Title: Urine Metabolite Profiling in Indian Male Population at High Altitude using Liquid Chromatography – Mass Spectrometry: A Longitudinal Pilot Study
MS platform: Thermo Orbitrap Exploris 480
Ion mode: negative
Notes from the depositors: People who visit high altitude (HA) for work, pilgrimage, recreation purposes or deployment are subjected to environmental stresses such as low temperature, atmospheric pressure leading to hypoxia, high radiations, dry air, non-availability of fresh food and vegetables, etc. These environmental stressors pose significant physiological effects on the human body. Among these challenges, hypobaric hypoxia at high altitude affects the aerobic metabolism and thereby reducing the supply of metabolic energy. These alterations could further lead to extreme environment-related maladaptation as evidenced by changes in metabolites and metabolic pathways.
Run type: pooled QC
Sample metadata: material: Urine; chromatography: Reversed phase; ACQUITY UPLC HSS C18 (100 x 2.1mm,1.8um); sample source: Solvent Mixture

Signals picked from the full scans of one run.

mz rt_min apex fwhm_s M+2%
401.049 1.26 7.2e6 6 5
285.072 1.26 5.1e6 5 -
223.027 1.26 2.3e6 4 -
419.093 1.26 2.2e6 8 -
517.060 1.26 2.0e6 6 -
258.061 1.27 6.8e6 8 -
236.078 1.27 2.4e6 4 -
206.996 1.29 4.0e6 5 -
206.960 1.29 3.5e6 5 -
180.052 1.29 3.4e6 5 -
100.040 1.29 3.3e6 6 -
127.051 1.29 2.4e6 5 -
279.071 1.30 5.9e6 6 -
369.006 1.30 5.5e6 6 -
516.075 1.30 4.3e6 7 -
292.957 1.30 4.0e6 6 -
171.041 1.32 1.2e7 7 -
232.028 1.32 1.1e7 5 -
359.097 1.32 8.1e6 10 -
457.064 1.32 1.7e6 10 -
236.059 1.32 1.7e6 10 -
126.031 1.34 6.3e6 17 -
506.124 1.34 5.8e6 5 -
430.076 1.34 3.0e6 5 -
354.027 1.34 2.1e6 5 -
411.059 1.35 1.2e7 6 -
480.058 1.35 5.2e6 4 -
112.051 1.35 4.1e6 30 -
556.107 1.35 3.0e6 4 -
173.004 1.35 2.1e6 9 -
173.013 1.35 2.0e6 9 -
270.976 1.35 1.9e6 7 -
173.005 1.35 1.7e6 13 -
129.022 1.35 1.7e6 8 -
418.028 1.37 1.3e7 7 -
544.059 1.37 9.0e6 5 -
470.041 1.37 7.2e6 4 -
344.010 1.37 3.9e6 5 -
151.061 1.37 3.6e6 53 -
342.940 1.37 2.8e6 8 -
606.090 1.37 2.4e6 4 -
418.989 1.37 2.0e6 5 -
220.975 1.37 1.9e6 6 -
567.111 1.37 1.8e6 5 -
654.046 1.37 1.8e6 3 -
248.022 1.37 1.7e6 12 -
302.051 1.39 1.5e7 7 -
174.076 1.39 7.4e6 4 -
702.117 1.39 3.0e6 5 -
320.958 1.39 2.8e6 7 -
628.099 1.39 2.5e6 5 -
263.008 1.39 2.4e6 6 -
642.107 1.39 1.6e6 8 -
147.066 1.40 3.9e6 9 -
527.080 1.40 2.4e6 5 -
555.064 1.40 2.1e6 6 -
125.024 1.42 7.3e6 4 -
479.015 1.42 6.8e6 6 -
120.012 1.42 4.2e6 8 -
119.017 1.42 1.9e6 9 -
191.019 1.43 8.2e6 11 -
187.024 1.43 4.5e6 7 -
287.040 1.43 3.6e6 8 -
237.007 1.43 3.5e6 5 -
286.103 1.43 2.9e6 13 -
648.100 1.43 1.6e6 4 -
175.024 1.45 4.8e6 7 -
135.030 1.45 3.8e6 6 -
317.050 1.45 3.6e6 6 -
245.113 1.45 2.8e6 7 -
641.203 1.45 1.8e6 6 -
157.014 1.45 1.8e6 7 -
204.087 1.45 1.6e6 7 -
418.109 1.47 9.7e6 9 5
279.071 1.47 7.7e6 7 -
257.077 1.47 6.6e6 11 -
218.066 1.47 5.3e6 12 -
167.034 1.47 4.1e6 4 -
280.085 1.47 2.7e6 9 -
360.086 1.47 1.7e6 5 -
148.991 1.48 2.7e6 7 -
275.070 1.48 2.5e6 6 -
103.040 1.48 2.1e6 6 -
326.000 1.48 1.8e6 10 -
105.001 1.48 1.7e6 8 -
167.034 1.50 5.9e6 11 -
323.018 1.50 3.8e6 5 -
162.022 1.50 3.0e6 6 -
285.969 1.50 1.8e6 5 -
307.950 1.50 1.8e6 4 -
607.118 1.50 1.6e6 5 -
197.067 1.51 1.2e7 12 8
172.061 1.51 3.6e6 7 -
250.075 1.51 2.1e6 8 -
189.087 1.51 1.7e6 9 -
147.066 1.53 1.1e7 4 -
250.038 1.53 6.4e6 6 -
194.927 1.53 4.9e6 14 -
311.984 1.53 1.7e6 6 -
191.019 1.55 5.2e6 17 -
308.080 1.55 2.1e6 9 -
197.807 1.55 2.0e6 6 -
312.929 1.55 1.9e6 4 -
164.986 1.55 1.6e6 5 -
176.986 1.56 3.0e6 6 -
119.035 1.58 1.3e7 12 -
149.045 1.58 2.8e6 25 -
129.055 1.58 2.0e6 8 -
360.989 1.58 2.0e6 5 -
238.986 1.58 1.8e6 7 -
217.976 1.60 6.8e6 7 6
496.057 1.60 3.5e6 5 -
524.052 1.60 3.3e6 7 -
233.059 1.60 1.7e6 9 -
147.066 1.61 1.1e7 3 -
111.009 1.61 3.3e6 13 -
323.984 1.61 3.2e6 6 -
173.986 1.61 3.0e6 11 -
159.066 1.61 2.9e6 9 -
530.107 1.61 2.3e6 5 -
563.030 1.61 2.3e6 4 -
243.098 1.61 1.7e6 6 -
269.077 1.61 1.7e6 6 -
754.087 1.63 8.2e6 5 10
357.989 1.63 7.4e6 13 -
465.063 1.63 7.0e6 4 -
230.066 1.63 4.8e6 10 -
726.093 1.63 4.6e6 4 -
591.025 1.63 4.2e6 6 -
201.087 1.63 2.9e6 8 -
590.080 1.63 2.6e6 9 -
152.071 1.63 1.9e6 6 -
522.083 1.63 1.9e6 6 -
710.098 1.63 1.9e6 5 -
515.039 1.63 1.6e6 5 -
477.062 1.64 7.1e6 6 14
384.097 1.64 3.1e6 7 -
144.066 1.64 3.0e6 3 -
645.127 1.64 3.0e6 7 -
738.093 1.64 2.5e6 4 -
339.979 1.64 2.0e6 11 -
261.022 1.64 1.8e6 10 -
305.044 1.64 1.7e6 11 -
1043.112 1.64 1.6e6 7 -
782.082 1.66 8.6e6 8 13
145.050 1.66 2.6e6 16 -
543.034 1.68 3.9e6 9 -
262.026 1.68 3.4e6 12 -
534.156 1.68 3.0e6 6 -
260.032 1.68 2.0e6 11 -
488.169 1.68 1.8e6 11 -
260.030 1.68 1.7e6 10 -
126.031 1.69 6.2e6 21 -
282.004 1.69 3.9e6 11 -
619.019 1.69 3.7e6 9 -
379.971 1.69 2.9e6 14 -
280.085 1.69 2.8e6 8 -
694.168 1.69 2.5e6 5 -
531.105 1.69 2.2e6 5 -
525.083 1.69 2.1e6 10 -
177.022 1.69 1.9e6 14 -
449.103 1.69 1.8e6 8 -
231.991 1.69 1.6e6 6 -
102.056 1.71 7.2e6 7 -
580.096 1.71 6.5e6 8 -
264.054 1.71 5.9e6 18 -
186.077 1.71 3.1e6 12 -
126.056 1.71 1.7e6 7 -
128.035 1.73 1.0e7 14 -
206.038 1.73 4.8e6 7 -
181.071 1.73 2.7e6 100 -
148.991 1.73 2.7e6 6 -
297.118 1.73 1.9e6 6 -
606.170 1.73 1.7e6 7 -
196.010 1.73 1.7e6 6 -
450.015 1.74 7.5e6 5 -
509.059 1.74 5.1e6 6 -
280.027 1.74 4.3e6 11 -
417.033 1.74 3.5e6 12 -
711.045 1.74 2.9e6 5 -
317.098 1.74 2.8e6 14 -
193.035 1.74 2.7e6 12 -
109.029 1.74 2.5e6 3 -
471.997 1.74 1.9e6 6 -
165.019 1.74 1.8e6 8 -
173.092 1.76 8.5e6 4 -
129.019 1.76 7.8e6 6 -
345.140 1.76 5.3e6 12 -
405.096 1.76 5.2e6 5 -
476.133 1.76 4.5e6 6 -
197.807 1.76 3.9e6 6 -
613.081 1.76 2.7e6 4 -
542.045 1.76 2.4e6 5 -
173.045 1.76 1.9e6 21 -
639.139 1.76 1.7e6 10 -
143.035 1.77 7.6e6 8 -
317.050 1.77 2.1e6 14 -
589.074 1.77 2.0e6 4 -
535.176 1.79 8.3e6 7 -
544.154 1.79 5.8e6 4 -
